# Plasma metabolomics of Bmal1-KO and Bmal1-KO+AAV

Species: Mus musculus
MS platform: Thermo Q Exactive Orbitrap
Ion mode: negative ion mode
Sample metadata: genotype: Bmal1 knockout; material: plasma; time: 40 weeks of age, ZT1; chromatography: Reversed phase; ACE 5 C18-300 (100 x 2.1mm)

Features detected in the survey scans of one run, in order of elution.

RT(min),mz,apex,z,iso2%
9.39,158.061,1.2e5,-,-
9.39,436.135,1.1e5,1,-
9.40,340.041,4.1e5,1,-
9.40,347.124,3.7e5,1,-
9.40,289.044,1.8e5,1,-
9.40,275.104,3.8e5,1,-
9.40,316.080,2.6e5,1,-
9.40,75.008,1.5e5,-,-
9.42,184.098,1.1e5,1,-
9.44,333.007,4.4e5,1,3
9.44,159.102,2.9e5,1,-
9.45,213.074,1.0e5,1,-
9.45,145.087,7.2e5,1,-
9.45,254.101,1.8e5,1,-
9.46,229.108,1.3e5,1,-
9.46,198.113,1.6e5,1,-
9.48,218.122,2.3e5,1,5
9.51,201.023,1.8e5,1,6
9.51,417.119,8.5e5,1,4
9.52,197.082,1.0e5,1,-
9.52,335.023,9.7e4,1,-
9.53,160.077,4.5e5,1,-
9.53,340.041,1.4e5,1,-
9.54,254.101,4.0e5,1,-
9.55,275.096,3.2e5,1,4
9.57,245.139,9.6e4,-,-
9.58,612.330,2.3e5,2,-
9.58,514.284,8.7e5,1,9
9.58,242.943,1.6e5,-,-
9.58,237.124,1.1e5,1,-
9.59,245.093,1.1e5,1,-
9.60,173.082,1.5e5,1,-
9.61,269.103,4.9e5,1,-
9.61,180.973,3.9e5,-,-
9.61,102.956,1.8e5,-,-
9.61,214.145,1.7e5,1,-
9.64,273.170,3.0e5,1,-
9.65,255.160,9.6e4,1,-
9.65,271.155,1.4e5,1,-
9.66,183.102,7.4e5,1,-
